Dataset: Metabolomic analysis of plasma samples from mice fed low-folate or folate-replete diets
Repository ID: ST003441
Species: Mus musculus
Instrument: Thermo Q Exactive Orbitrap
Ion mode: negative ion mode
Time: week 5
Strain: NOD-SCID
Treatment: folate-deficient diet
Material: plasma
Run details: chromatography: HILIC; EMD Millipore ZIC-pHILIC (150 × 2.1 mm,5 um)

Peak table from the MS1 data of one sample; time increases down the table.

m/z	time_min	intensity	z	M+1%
228.932	7.25	4.9e4	-	-
121.082	7.25	3.6e4	-	-
92.022	7.25	3.5e4	-	-
108.020	7.25	3.1e4	-	-
228.125	7.25	3.1e4	-	-
239.112	7.25	3.0e4	-	-
372.972	7.27	1.6e5	-	-
250.923	7.27	1.6e5	-	-
294.994	7.27	1.4e5	-	-
152.024	7.27	9.4e4	-	-
213.001	7.27	4.0e4	-	-
181.087	7.27	3.3e4	-	-
311.114	7.27	3.2e4	-	-
190.073	7.27	2.9e4	-	-
250.072	7.29	1.8e5	1	15
239.959	7.29	1.2e5	-	-
908.674	7.29	3.8e4	-	-
293.998	7.29	3.8e4	-	-
166.047	7.29	3.1e4	-	-
338.896	7.29	2.8e4	-	-
450.949	7.29	2.8e4	-	-
206.950	7.29	2.7e4	-	-
890.996	7.31	5.4e4	-	-
213.077	7.31	4.6e4	-	-
272.019	7.31	2.7e4	-	-
179.022	7.33	2.7e4	-	-
181.037	7.35	6.8e4	-	-
869.125	7.35	5.3e4	-	-
319.068	7.35	4.5e4	-	-
165.077	7.37	7.5e4	-	-
253.117	7.37	4.3e4	-	-
227.104	7.37	3.7e4	-	-
166.062	7.37	3.2e4	-	-
128.047	7.37	3.0e4	-	-
358.881	7.39	6.9e4	-	-
304.067	7.39	6.4e4	-	-
320.896	7.39	5.1e4	-	-
366.081	7.41	1.7e5	1	16
890.852	7.41	3.6e4	-	-
891.282	7.41	3.0e4	-	-
300.040	7.43	1.3e5	-	-
325.145	7.43	6.6e4	-	-
174.978	7.43	4.3e4	-	-
364.084	7.43	3.6e4	-	-
187.098	7.45	3.1e5	1	12
326.962	7.45	1.5e5	-	-
404.939	7.45	1.0e5	-	-
345.024	7.45	7.7e4	-	-
154.049	7.45	3.4e4	-	-
355.099	7.45	3.2e4	-	-
175.073	7.47	2.3e5	1	10
251.102	7.47	1.7e5	-	-
132.067	7.47	1.7e5	-	-
298.094	7.47	9.8e4	-	-
215.057	7.47	6.8e4	-	-
257.116	7.47	5.9e4	-	-
876.922	7.47	4.1e4	-	-
859.538	7.47	3.5e4	-	-
891.139	7.47	3.3e4	-	-
168.059	7.47	3.2e4	-	-
194.119	7.47	3.1e4	-	-
335.063	7.47	3.1e4	-	-
654.158	7.47	2.9e4	-	-
297.918	7.47	2.7e4	-	-
260.013	7.49	4.2e4	-	-
376.137	7.49	3.1e4	-	-
711.157	7.49	2.7e4	-	-
288.022	7.51	1.2e5	-	-
461.168	7.51	7.3e4	-	-
300.073	7.51	5.5e4	-	-
876.754	7.51	4.0e4	3	97
402.135	7.53	1.1e5	-	-
227.093	7.53	5.5e4	-	-
172.047	7.53	3.0e4	-	-
317.112	7.56	5.2e4	-	-
215.104	7.56	3.8e4	-	-
966.800	7.58	9.0e4	-	-
869.719	7.58	7.5e4	-	-
870.119	7.58	6.1e4	-	-
869.518	7.58	5.0e4	-	-
210.078	7.58	2.8e4	-	-
187.109	7.60	2.7e5	1	10
249.008	7.60	9.4e4	-	-
386.183	7.60	3.8e4	-	-
270.118	7.60	3.5e4	-	-
215.141	7.60	3.4e4	-	-
151.061	7.62	1.6e5	-	-
966.466	7.62	1.4e5	-	-
132.030	7.62	1.0e5	-	-
966.244	7.62	8.4e4	3	156
869.919	7.62	7.4e4	-	-
333.013	7.62	6.8e4	-	-
349.151	7.62	4.5e4	-	-
869.415	7.62	3.7e4	-	-
908.675	7.62	3.2e4	-	-
310.097	7.62	3.1e4	-	-
883.540	7.62	2.9e4	-	-
242.041	7.64	2.2e5	-	-
376.072	7.64	2.2e5	1	24
966.688	7.64	1.6e5	-	-
869.618	7.64	9.9e4	-	-
271.094	7.64	6.1e4	-	-
184.062	7.64	5.6e4	-	-
258.015	7.64	5.0e4	-	-
296.115	7.64	2.8e4	-	-
440.873	7.64	2.7e4	-	-
269.115	7.66	2.1e5	-	-
413.137	7.66	6.9e4	-	-
710.155	7.66	5.2e4	-	-
861.556	7.66	5.1e4	-	-
159.030	7.66	4.6e4	-	-
406.109	7.66	4.5e4	-	-
406.903	7.66	3.6e4	-	-
788.133	7.66	3.0e4	-	-
163.040	7.68	1.9e5	-	-
432.010	7.68	1.3e5	1	22
966.911	7.68	8.7e4	-	-
594.212	7.68	8.4e4	1	31
310.130	7.68	7.1e4	-	-
308.082	7.68	6.9e4	-	-
289.104	7.68	6.9e4	-	-
234.922	7.68	4.6e4	-	-
362.018	7.68	3.9e4	-	-
461.978	7.68	3.7e4	-	-
328.156	7.68	3.6e4	-	-
283.030	7.68	3.4e4	-	-
323.988	7.68	2.9e4	-	-
173.009	7.70	2.0e5	-	-
399.097	7.70	1.9e5	1	25
795.241	7.70	1.8e5	1	47
189.091	7.70	1.7e5	-	-
218.023	7.70	1.2e5	-	-
369.111	7.70	7.5e4	-	-
403.178	7.70	7.1e4	-	-
586.181	7.70	5.4e4	-	-
243.088	7.70	5.2e4	-	-
421.080	7.70	5.0e4	-	-
427.087	7.70	4.8e4	-	-
372.095	7.70	4.7e4	-	-
966.132	7.70	4.3e4	-	-
280.237	7.70	4.3e4	-	-
342.168	7.70	3.3e4	-	-
805.268	7.70	3.3e4	-	-
270.998	7.70	3.3e4	-	-
595.089	7.70	2.8e4	-	-
142.999	7.72	2.2e5	-	-
405.105	7.72	1.8e5	-	-
217.120	7.72	1.3e5	-	-
401.182	7.72	1.1e5	-	-
413.999	7.72	9.2e4	-	-
119.050	7.72	8.7e4	-	-
308.013	7.72	7.2e4	-	-
409.124	7.72	6.8e4	-	-
269.000	7.72	6.4e4	-	-
604.239	7.72	4.7e4	-	-
220.047	7.72	4.6e4	-	-
384.000	7.72	3.9e4	-	-
442.037	7.72	3.5e4	-	-
172.071	7.72	3.4e4	-	-
302.136	7.72	3.4e4	-	-
361.008	7.72	3.4e4	-	-
185.046	7.72	2.8e4	-	-
521.945	7.72	2.8e4	-	-
862.559	7.72	2.7e4	-	-
363.057	7.72	2.7e4	-	-
212.076	7.74	1.8e5	-	-
168.078	7.74	1.6e5	-	-
180.061	7.74	1.3e5	-	-
180.059	7.74	8.3e4	-	-
215.093	7.74	8.2e4	-	-
415.133	7.74	7.3e4	-	-
201.077	7.74	6.8e4	-	-
181.064	7.74	5.7e4	-	-
253.020	7.74	4.2e4	-	-
342.136	7.74	4.1e4	-	-
364.949	7.74	3.9e4	-	-
330.997	7.74	3.7e4	-	-
236.025	7.74	3.7e4	-	-
238.058	7.74	3.3e4	-	-
244.119	7.74	3.2e4	-	-
380.906	7.74	3.0e4	-	-
208.993	7.76	1.4e5	-	-
286.971	7.76	1.3e5	-	-
967.023	7.76	9.3e4	-	-
302.056	7.76	6.2e4	-	-
870.019	7.76	6.1e4	-	-
304.981	7.76	5.6e4	-	-
252.069	7.76	4.6e4	-	-
254.104	7.76	4.3e4	-	-
135.045	7.76	4.1e4	-	-
260.039	7.76	3.0e4	-	-
197.082	7.76	2.8e4	-	-
186.115	7.76	2.7e4	-	-
966.355	7.78	1.4e5	-	-
869.818	7.78	1.3e5	-	-
119.035	7.78	1.0e5	-	-
155.002	7.78	6.2e4	-	-
391.093	7.78	4.0e4	-	-
207.997	7.78	3.2e4	-	-
305.012	7.80	3.6e4	-	-
243.045	7.80	2.7e4	-	-
173.046	7.82	7.7e4	-	-
131.046	7.82	3.8e4	-	-
401.158	7.82	3.6e4	-	-
461.161	7.82	2.7e4	-	-
130.023	7.82	2.7e4	-	-
324.073	7.84	1.3e5	1	20
88.041	7.84	7.6e4	-	-
174.963	7.84	3.0e4	-	-
275.936	7.84	2.7e4	-	-
179.035	7.86	4.4e4	-	-
145.051	7.86	2.8e4	-	-
219.051	7.88	2.9e5	1	9
341.173	7.88	5.7e4	-	-
236.060	7.88	2.7e4	-	-
246.099	7.90	6.2e4	-	-
245.044	7.90	3.6e4	-	-
159.078	7.90	3.0e4	-	-
216.088	7.92	8.4e4	-	-
222.099	7.94	1.6e5	-	-
254.016	7.94	7.0e4	-	-
141.017	7.94	4.5e4	-	-
94.984	7.94	3.4e4	-	-
101.025	7.96	2.4e5	-	-
283.069	7.96	1.8e5	1	12
216.100	7.96	7.0e4	-	-
167.013	7.96	6.8e4	-	-
290.068	7.96	4.2e4	-	-
206.031	7.96	4.2e4	-	-
112.988	7.96	4.1e4	-	-
327.160	7.96	3.4e4	-	-
158.119	7.96	2.9e4	-	-
330.048	7.96	2.8e4	-	-
160.098	7.96	2.8e4	-	-
246.981	7.96	2.8e4	-	-
116.035	7.98	3.4e4	-	-
360.124	8.00	1.3e5	1	20
343.115	8.00	1.1e5	-	-
225.089	8.00	7.2e4	-	-
156.067	8.00	4.2e4	-	-
396.167	8.00	3.1e4	-	-
299.069	8.00	2.8e4	-	-
224.057	8.02	5.1e4	-	-
337.054	8.02	3.1e4	-	-
132.067	8.02	2.8e4	-	-
242.115	8.04	3.0e5	1	11
114.020	8.04	3.0e4	-	-
361.008	8.06	1.4e5	-	-
283.030	8.06	8.2e4	-	-
870.020	8.06	6.1e4	-	-
416.081	8.06	4.3e4	-	-
470.010	8.06	2.7e4	-	-
292.892	8.08	1.4e5	-	-
174.955	8.08	1.3e5	-	-
132.030	8.08	1.1e5	-	-
239.104	8.08	4.5e4	-	-
116.960	8.08	3.9e4	-	-
360.012	8.08	3.9e4	-	-
438.985	8.08	3.8e4	-	-
264.097	8.08	3.2e4	-	-
253.093	8.08	3.1e4	-	-
202.084	8.08	2.8e4	-	-
301.105	8.10	1.5e5	1	13
251.078	8.10	5.2e4	-	-
342.121	8.10	4.0e4	-	-
100.986	8.12	9.0e4	-	-
383.115	8.12	7.7e4	-	-
156.944	8.14	8.0e4	-	-
122.968	8.14	7.7e4	-	-
310.903	8.14	7.2e4	-	-
228.932	8.14	7.0e4	-	-
140.978	8.14	4.7e4	-	-
156.955	8.14	4.3e4	-	-
206.950	8.14	4.1e4	-	-
380.863	8.14	3.5e4	-	-
323.080	8.14	3.4e4	-	-
222.915	8.14	3.3e4	-	-
355.099	8.14	3.2e4	-	-
175.062	8.16	8.3e4	-	-
188.940	8.16	6.7e4	-	-
137.987	8.16	6.4e4	-	-
317.067	8.16	5.8e4	-	-
203.093	8.16	5.5e4	-	-
312.012	8.16	4.4e4	-	-
146.083	8.16	3.9e4	-	-
276.055	8.16	3.7e4	-	-
377.143	8.16	3.4e4	-	-
394.959	8.16	3.2e4	-	-
201.125	8.16	3.1e4	-	-
386.973	8.18	5.5e4	-	-
290.030	8.18	3.9e4	-	-
195.076	8.18	3.9e4	-	-
308.996	8.18	3.8e4	-	-
315.985	8.18	3.6e4	-	-
338.005	8.20	1.2e5	-	-
162.961	8.20	9.3e4	-	-
204.914	8.20	5.7e4	-	-
320.896	8.20	5.1e4	-	-
235.954	8.20	3.2e4	-	-
371.067	8.20	3.2e4	-	-
297.918	8.20	2.7e4	-	-
111.020	8.22	1.3e5	-	-
194.940	8.22	9.2e4	-	-
204.031	8.22	7.5e4	-	-
180.959	8.22	3.8e4	-	-
186.021	8.22	3.3e4	-	-
242.068	8.22	2.7e4	-	-
287.053	8.24	2.9e5	1	12
102.056	8.24	7.5e4	-	-
264.920	8.24	4.7e4	-	-
266.918	8.24	3.7e4	-	-
400.954	8.24	2.9e4	-	-
112.052	8.24	2.7e4	-	-
986.578	8.26	4.0e4	-	-
134.961	8.26	3.3e4	-	-
341.039	8.26	3.1e4	-	-
124.015	8.28	1.1e5	-	-
887.923	8.28	9.7e4	-	-
335.034	8.28	7.6e4	-	-
448.932	8.28	4.6e4	-	-
124.041	8.28	3.0e4	-	-
140.072	8.30	1.2e5	-	-
379.014	8.30	8.2e4	-	-
255.954	8.30	7.5e4	-	-
152.996	8.30	7.1e4	-	-
287.125	8.30	5.3e4	-	-
966.355	8.30	5.3e4	-	-
378.047	8.30	4.5e4	-	-
257.952	8.30	4.3e4	-	-
338.052	8.30	4.1e4	-	-
356.066	8.30	4.0e4	-	-
294.968	8.30	3.9e4	-	-
202.073	8.30	3.6e4	-	-
373.006	8.30	3.3e4	-	-
169.124	8.30	3.2e4	-	-
251.004	8.30	3.0e4	-	-
340.987	8.30	2.7e4	-	-
173.082	8.32	1.6e5	-	-
378.110	8.32	9.2e4	-	-
807.292	8.32	8.6e4	-	-
195.051	8.32	7.2e4	-	-
204.977	8.32	6.5e4	-	-
359.099	8.32	6.0e4	-	-
207.001	8.32	5.9e4	-	-
229.072	8.32	5.9e4	-	-
165.006	8.32	5.9e4	-	-
966.912	8.32	5.3e4	-	-
444.961	8.32	4.8e4	-	-
307.036	8.32	3.8e4	-	-
359.049	8.34	1.2e5	-	-
211.002	8.34	1.1e5	-	-
739.766	8.34	1.0e5	-	-
887.823	8.34	9.2e4	2	106
888.422	8.34	8.1e4	-	-
806.927	8.34	6.3e4	-	-
396.972	8.34	6.0e4	-	-
246.994	8.34	5.4e4	-	-
400.092	8.34	5.3e4	-	-
267.097	8.34	4.5e4	-	-
740.182	8.34	4.5e4	-	-
514.191	8.34	4.4e4	-	-
183.016	8.34	4.1e4	-	-
379.031	8.34	4.0e4	-	-
305.082	8.34	3.5e4	-	-
222.979	8.34	2.9e4	-	-
285.135	8.34	2.8e4	-	-
182.032	8.35	2.1e5	-	-
807.110	8.35	1.2e5	-	-
986.915	8.35	9.2e4	-	-
807.019	8.35	8.3e4	-	-
166.966	8.35	6.3e4	-	-
887.620	8.35	5.5e4	1	77
331.054	8.35	5.3e4	-	-
139.026	8.35	4.7e4	-	-
251.780	8.35	4.6e4	-	-
94.983	8.35	4.4e4	-	-
333.070	8.35	3.8e4	-	-
140.966	8.35	3.2e4	-	-
248.060	8.35	2.8e4	-	-
167.030	8.37	1.7e5	-	-
888.021	8.37	1.4e5	-	-
78.919	8.37	1.2e5	-	-
413.072	8.37	1.2e5	-	-
888.121	8.37	1.2e5	-	-
807.475	8.37	9.8e4	-	-
249.782	8.37	8.1e4	-	-
332.126	8.37	5.6e4	-	-
739.682	8.37	4.7e4	3	176
369.030	8.37	3.7e4	-	-
133.014	8.37	3.3e4	-	-
345.069	8.37	3.0e4	-	-
167.852	8.39	3.2e5	-	-
171.848	8.39	1.5e5	-	-
163.025	8.39	1.3e5	-	-
347.048	8.39	1.1e5	-	-
269.746	8.39	9.3e4	-	-
888.222	8.39	8.6e4	-	-
103.004	8.39	8.5e4	-	-
258.783	8.39	5.5e4	-	-
325.041	8.39	5.4e4	-	-
